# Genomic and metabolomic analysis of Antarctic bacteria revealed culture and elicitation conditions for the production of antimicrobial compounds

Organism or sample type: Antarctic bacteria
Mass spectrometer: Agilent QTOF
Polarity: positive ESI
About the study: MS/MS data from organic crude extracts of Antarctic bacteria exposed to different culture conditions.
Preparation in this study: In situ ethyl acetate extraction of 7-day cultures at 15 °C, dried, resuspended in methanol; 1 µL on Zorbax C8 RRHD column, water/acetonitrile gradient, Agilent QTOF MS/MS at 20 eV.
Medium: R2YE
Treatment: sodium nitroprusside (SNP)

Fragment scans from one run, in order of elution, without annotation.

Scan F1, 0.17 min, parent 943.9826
943.979	100
811.554	9
573.735	3
360.658	3

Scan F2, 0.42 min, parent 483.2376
335.208	100
405.210	81
483.238	30
336.210	29
292.155	26
417.206	20
417.226	16
250.150	16
406.206	16
337.208	15
365.181	13
308.183	11
418.204	10
319.184	9

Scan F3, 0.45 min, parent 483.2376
335.202	100
417.208	44
405.210	44
140.070	39
292.166	19
483.232	19
250.143	19
318.179	19
364.197	18
290.191	16
336.214	15
166.080	14
363.196	14
435.218	14

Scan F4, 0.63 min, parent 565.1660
565.168	100
538.163	61
520.146	41
461.108	32
488.126	31
506.128	27
521.149	22
265.155	21
507.138	19
479.119	18
489.124	17
478.109	16
462.106	16
223.106	15

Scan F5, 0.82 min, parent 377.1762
194.029	100
166.991	99
237.097	92
377.174	85
227.025	74
94.063	72
205.022	62
122.057	55
95.050	53
98.104	53
152.056	50
332.163	49
164.890	48
123.090	44

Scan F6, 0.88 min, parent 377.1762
332.151	100
350.173	81
224.139	79
138.022	76
226.080	64
359.161	59
305.062	53
139.963	49
126.007	36
246.119	35
232.097	31
122.971	21

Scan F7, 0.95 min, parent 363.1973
136.060	100
205.000	43
145.078	40
160.090	36
116.107	26
179.076	21
233.126	15
275.081	14
336.194	14
173.982	13
193.101	12
140.910	11
292.157	8
295.143	7

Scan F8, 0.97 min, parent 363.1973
363.200	100
220.119	53
136.064	7
221.118	2
202.106	2
251.133	2
292.158	2
318.176	1
250.036	1
319.183	1
137.054	1
274.146	1
345.163	1
110.901	1

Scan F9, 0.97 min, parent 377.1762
377.181	100
332.160	1
350.956	1
375.406	1
333.161	1
246.134	1
254.869	1

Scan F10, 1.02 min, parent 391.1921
391.195	100
359.164	11
360.164	4
348.068	3
306.132	3
274.059	2
361.094	2
331.049	1
361.167	1
304.036	1
172.127	1
267.046	1
374.188	1
153.103	1

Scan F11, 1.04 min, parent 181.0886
181.091	100
154.060	9
125.065	5
70.063	4
127.051	3
155.063	3
92.046	3
56.044	3
156.078	2
153.102	1
166.070	1
98.053	1
167.125	1
84.040	1

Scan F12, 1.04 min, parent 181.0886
70.062	100
127.049	95
154.062	34
77.035	34
71.065	27
153.052	25
128.047	24
126.039	19
101.032	13
125.071	13
56.045	11
129.052	10
84.042	9
126.068	9

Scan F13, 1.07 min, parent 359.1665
112.072	100
162.037	57
56.048	52
209.090	39
82.059	32
213.018	32
110.021	30
155.040	30
134.043	24
125.037	24
130.070	21
98.092	21
178.049	19
151.034	17

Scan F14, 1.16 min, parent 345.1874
345.187	100
112.076	19
201.071	11
246.186	11
303.150	10
276.131	9
230.084	7
291.141	7
151.098	5
216.094	4
310.144	4
184.037	3
318.174	2
317.146	1

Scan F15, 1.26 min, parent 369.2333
337.210	100
369.236	36
338.212	15
339.212	4
167.078	1
249.163	1
326.151	1

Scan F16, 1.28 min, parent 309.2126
110.959	100
81.040	89
132.045	83
162.071	71
55.031	66
105.985	57
67.024	51
179.002	50
154.027	47
81.016	46
137.036	41
208.096	39
102.065	32
119.996	26

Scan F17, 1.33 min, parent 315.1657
315.170	100
112.076	20
162.093	13
91.057	12
255.086	11
180.128	9
201.047	7
125.062	6
229.172	6
253.094	6
192.102	6
133.102	6
164.068	4
298.163	4

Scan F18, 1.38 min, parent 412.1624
412.165	100
266.106	84
267.107	13
182.050	6
269.103	5
268.098	5
248.088	3
268.112	3
384.215	2
308.122	2
267.055	2
385.272	1

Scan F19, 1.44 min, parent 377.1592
318.126	100
319.131	31
233.072	8
91.009	8
69.027	7
267.105	7
308.020	6
338.120	6
361.151	5
254.020	5
228.020	5
352.129	4
109.001	4
221.992	4

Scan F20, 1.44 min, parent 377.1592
69.026	100
120.032	73
304.958	69
201.047	65
229.084	45
138.036	43
247.068	41
161.017	36
227.008	31
82.024	30
151.974	27
158.005	23
253.092	22
145.030	20

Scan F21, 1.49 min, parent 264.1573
110.010	100
149.044	87
202.066	83
95.998	45
196.013	45
246.091	38
228.083	36
247.096	27
150.045	27
203.069	19
186.042	19
122.010	17
175.060	16
197.017	14

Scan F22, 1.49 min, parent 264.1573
95.996	100
93.022	56
67.010	37
110.011	36
97.005	26
135.034	24
82.020	23
148.009	22
192.980	22
55.015	21
105.021	20
144.032	20
117.012	19
69.028	19

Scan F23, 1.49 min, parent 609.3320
361.131	100
593.282	22
335.146	19
335.167	19
578.259	18
314.189	13
137.027	12
465.201	12
481.190	12
418.157	12
592.267	11
300.023	10
293.029	10
343.129	9

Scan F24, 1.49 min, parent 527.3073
264.106	100
246.094	11
265.110	9
202.067	8
95.994	6
220.072	5
230.095	5
220.090	4
149.039	4
163.062	4
509.110	3
150.044	3
248.095	3
204.079	3

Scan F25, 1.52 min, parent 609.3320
361.133	100
447.227	56
267.096	38
341.141	28
149.047	26
264.071	23
579.266	19
578.265	18
348.134	17
372.055	17
390.151	16
512.966	16
443.241	16
285.091	15

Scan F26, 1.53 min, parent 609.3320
361.132	100
362.137	25
364.128	15
335.151	15
152.055	12
363.146	11
251.093	11
418.152	11
86.049	9
458.160	8
203.102	8
336.152	7
140.010	7
271.085	7

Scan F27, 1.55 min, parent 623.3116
446.207	100
376.188	99
375.166	81
609.365	81
377.164	72
414.210	72
265.191	55
323.238	54
617.768	52
221.102	44
415.199	40
291.171	32
515.276	31
222.084	27

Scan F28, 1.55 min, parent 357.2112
357.213	100
95.084	5
150.106	5
342.180	4
342.093	4
179.062	4
254.167	3
247.152	3
121.062	3
125.097	2
339.073	2
312.149	2
177.087	2
294.170	2

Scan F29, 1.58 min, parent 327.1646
327.166	100
241.188	16
133.088	10
207.127	8
219.120	7
239.151	7
309.251	7
176.064	6
264.167	6
282.104	5
165.074	5
288.129	5
200.049	4
208.133	4

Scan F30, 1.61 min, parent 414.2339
105.046	100
95.059	96
91.052	95
229.126	73
112.036	73
96.042	72
169.085	72
222.179	71
110.060	70
80.049	69
201.107	67
152.069	66
134.102	65
401.104	63

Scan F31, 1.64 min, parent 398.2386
398.243	100
222.143	6
287.209	6
327.238	3
367.225	3
356.237	3
321.190	2
226.110	2
190.119	2
382.214	2
263.179	2
380.201	2
323.203	2
177.095	2

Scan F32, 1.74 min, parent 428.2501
428.253	100
326.179	2
262.144	2
248.165	1
314.227	1
412.247	1
219.099	1
351.199	1
401.124	1
158.961	1
111.055	1
285.187	1
156.087	1
341.211	1

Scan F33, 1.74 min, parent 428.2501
428.253	100
412.255	15
294.146	6
413.264	5
345.190	5
396.223	4
201.086	2
188.077	2
396.243	2
414.255	2
232.177	2
394.252	2
298.152	2
372.158	2

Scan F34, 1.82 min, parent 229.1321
150.082	100
110.049	76
135.110	70
214.109	61
55.046	49
202.112	49
132.068	42
133.093	38
151.079	35
173.122	34
200.945	30
96.034	29
162.084	27
111.051	26

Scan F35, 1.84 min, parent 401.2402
401.242	100
383.234	11
384.230	3
369.209	2
201.096	2
188.098	2
343.233	2
366.192	1
319.162	1
327.191	1
351.209	1
136.074	1
355.231	1
370.166	1

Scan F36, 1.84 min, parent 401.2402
383.232	100
401.245	87
384.233	42
365.225	13
385.238	7
257.084	7
369.228	6
351.211	6
366.218	6
179.067	5
339.215	4
284.022	3
358.262	3
382.326	3

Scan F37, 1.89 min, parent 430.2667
213.103	100
158.910	88
415.200	82
385.228	73
395.237	67
179.016	65
399.195	59
414.207	48
367.169	47
355.154	29
136.973	28
401.184	16
357.112	13
402.218	8

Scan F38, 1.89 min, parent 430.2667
358.202	100
356.213	67
141.046	55
359.195	54
400.191	51
136.969	45
311.188	43
159.036	42
159.961	42
80.011	38
402.222	36
202.050	35
344.189	34
314.165	34

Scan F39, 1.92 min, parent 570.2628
570.266	100
563.032	23
499.314	14
199.143	8
336.190	6
515.237	5
394.235	4

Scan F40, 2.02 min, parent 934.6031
934.612	100
433.273	1
931.668	1
767.501	1

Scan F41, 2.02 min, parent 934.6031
934.613	100
462.333	1
431.285	1

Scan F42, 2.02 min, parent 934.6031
934.615	100
906.610	2
793.510	1
611.360	1
468.180	1

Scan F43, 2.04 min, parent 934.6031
934.602	100
745.531	2
674.440	2
906.597	1

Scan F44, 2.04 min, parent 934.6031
934.609	100
274.167	4
223.064	3
916.586	3
339.789	3
899.476	2
665.429	2
931.046	1
731.415	1
888.404	1
465.707	1
724.449	1
928.758	1
497.282	1

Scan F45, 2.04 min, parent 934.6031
934.606	100
388.193	7
222.115	7
154.081	6
592.339	5
849.526	4
746.457	4
657.314	4
608.230	4
901.520	3
354.167	3
177.014	3
906.606	2
192.099	2

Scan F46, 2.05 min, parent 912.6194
912.627	100
258.145	18
645.164	15
529.178	10
685.264	10
882.450	8
575.504	8
426.303	7
374.250	6
599.293	6
436.274	6
673.340	5
422.171	5
909.001	4

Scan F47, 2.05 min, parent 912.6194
912.612	100
374.247	82
84.077	63
129.098	60
372.239	56
313.204	51
242.187	47
885.625	46
245.169	44
666.434	43
785.569	38
521.377	37
619.310	36
228.174	35

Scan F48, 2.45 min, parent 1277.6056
1277.610	100
1056.953	9
1177.725	8
724.328	8
1138.751	6
839.413	5
760.787	5
1164.555	5
480.266	2
1176.728	2

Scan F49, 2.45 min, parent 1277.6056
1277.604	100
980.440	14
1125.709	12
1164.542	11
1120.494	10
766.275	10
812.326	8
550.367	8
916.617	7
430.909	7
390.099	7
1177.522	7
761.325	5
671.583	5

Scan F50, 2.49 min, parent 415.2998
415.298	100
70.066	20
89.076	12
293.205	11
271.114	2

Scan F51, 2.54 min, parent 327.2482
70.084	100
88.096	97
57.086	85
71.103	45
106.105	24
55.069	24
102.112	19
85.122	18
86.080	17
69.054	14
312.340	13
196.124	11
301.221	6
267.284	5

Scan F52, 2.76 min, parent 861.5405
861.550	100
349.181	13
843.496	3
331.168	3
601.332	3
130.088	2
607.241	2
349.224	2
350.197	2
545.229	2
845.335	2
444.428	1
324.222	1
846.501	1

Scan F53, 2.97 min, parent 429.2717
429.273	100
341.022	15
188.062	14
415.249	10
204.130	9
158.961	8
121.098	8
206.079	8
187.156	3

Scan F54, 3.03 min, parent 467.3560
118.024	100
86.093	77
342.253	45
199.115	39
57.068	35
99.039	34
59.059	32
299.211	31
161.064	30
184.078	26
212.240	21
272.181	20
154.095	19
203.116	18

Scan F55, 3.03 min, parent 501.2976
501.304	100
496.149	1
378.984	1
59.060	1

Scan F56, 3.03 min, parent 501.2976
501.303	100
468.384	2
427.102	2
325.106	2
123.037	1
59.061	1
420.191	1
343.996	1
416.039	1
256.240	1
92.056	1
205.163	1
484.359	1
416.278	1

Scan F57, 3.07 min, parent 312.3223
312.324	100
74.057	10

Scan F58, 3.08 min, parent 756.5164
756.524	100
671.450	7
689.462	5
707.466	4
690.474	3
237.145	3
125.093	3
708.502	3
81.107	2
699.989	2
673.449	2
265.176	2
195.001	2
672.455	2

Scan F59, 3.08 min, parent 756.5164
756.525	100
689.467	50
690.465	30
671.460	27
691.463	19
672.471	15
195.000	14
673.455	14
107.086	13
349.236	13
447.311	12
137.105	12
563.495	11
462.328	11

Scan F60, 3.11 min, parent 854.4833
854.489	100
798.427	6
362.101	5
473.319	3
799.418	3
570.263	2
319.090	1
357.150	1
589.329	1
542.357	1
852.617	1
